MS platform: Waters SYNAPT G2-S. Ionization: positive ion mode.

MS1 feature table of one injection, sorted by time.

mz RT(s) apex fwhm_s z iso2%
634.390 1256 3.8e2 3 - -
489.267 1256 4.0e2 5 - -
325.041 1256 3.6e2 3 - -
549.331 1256 6.8e2 6 1 52
341.273 1256 6.2e2 5 - -
396.259 1256 3.9e2 1 - -
636.298 1256 5.3e2 7 - -
356.071 1257 6.4e2 6 - -
374.256 1257 6.3e2 4 - -
388.254 1258 4.8e2 4 - -
297.047 1258 4.6e2 4 - -
564.329 1258 6.5e2 3 - -
559.886 1258 3.4e2 3 - -
416.038 1258 3.4e2 6 - -
468.124 1258 4.1e2 3 - -
260.165 1258 3.7e2 13 - -
191.056 1258 3.6e2 4 - -
396.264 1259 4.1e2 5 - -
545.343 1259 4.3e2 2 - -
424.361 1260 3.9e2 2 - -
563.348 1260 5.3e2 7 - -
336.344 1260 4.2e2 5 - -
337.361 1260 3.9e2 2 - -
464.248 1260 3.8e2 8 - -
611.355 1260 6.8e2 4 - -
332.227 1260 5.0e2 7 - -
201.165 1260 3.9e2 2 - -
347.314 1260 3.9e2 3 - -
473.345 1261 6.5e2 12 - -
559.388 1261 4.1e2 3 - -
556.447 1261 3.7e2 4 - -
517.371 1261 3.8e2 3 - -
397.301 1261 3.6e2 3 - -
103.076 1261 3.5e2 2 - -
353.054 1261 6.7e2 3 - -
512.416 1261 6.0e2 12 - -
370.294 1261 4.2e2 2 - -
537.381 1261 3.6e2 7 2 -
303.738 1261 3.4e2 4 - -
452.319 1262 6.9e2 7 - -
545.349 1262 6.3e2 4 - -
221.031 1262 4.5e2 1 - -
396.266 1262 3.5e2 3 - -
550.314 1262 6.0e2 6 - -
351.191 1262 5.6e2 2 - -
404.307 1262 5.2e2 2 2 -
336.347 1262 3.5e2 4 - -
317.700 1262 3.4e2 4 - -
175.134 1262 4.2e2 4 - -
657.215 1262 5.0e2 4 - -
503.326 1262 4.5e2 4 - -
489.269 1262 3.9e2 6 - -
254.167 1262 3.5e2 2 - -
158.014 1263 5.9e2 1 - -
372.103 1263 5.0e2 23 - -
223.028 1263 3.8e2 1 - -
397.300 1263 4.3e2 2 - -
374.259 1263 4.1e2 1 - -
411.294 1263 3.5e2 9 - -
372.760 1263 7.0e2 6 - -
463.244 1263 5.8e2 3 - -
310.331 1263 3.7e2 3 - -
429.316 1263 3.7e2 5 - -
588.379 1264 6.5e2 4 - -
329.251 1264 6.0e2 5 - -
551.888 1264 5.4e2 3 - -
556.443 1264 5.2e2 7 - -
282.055 1264 4.1e2 5 - -
348.329 1264 6.3e2 5 - -
563.353 1264 3.9e2 2 - -
466.822 1264 3.8e2 4 2 -
562.320 1264 3.5e2 9 - -
410.792 1265 5.3e2 6 - -
447.301 1266 5.2e2 4 - -
559.887 1266 4.4e2 9 - -
407.227 1266 3.6e2 6 - -
657.222 1266 6.5e2 5 - -
245.067 1267 3.5e2 8 - -
304.300 1268 5.5e2 3 - -
552.382 1269 4.3e2 8 - -
341.272 1269 5.8e2 9 - -
270.316 1269 5.0e2 8 - -
634.394 1269 3.9e2 4 - -
474.326 1269 4.9e2 9 - -
396.263 1269 4.0e2 5 - -
512.420 1269 3.6e2 2 - -
452.821 1269 4.4e2 2 - -
294.696 1269 3.9e2 2 - -
327.337 1270 5.9e2 2 - -
373.261 1270 6.4e2 4 - -
282.054 1270 5.6e2 7 - -
388.255 1270 4.5e2 6 - -
637.298 1270 3.5e2 7 - -
395.103 1270 6.3e2 13 - -
59.061 1270 6.0e2 2 - -
479.263 1271 5.2e2 5 - -
170.130 1271 5.0e2 5 - -
373.097 1272 3.7e2 5 - -
381.801 1273 4.7e2 4 - -
634.393 1273 4.2e2 2 - -
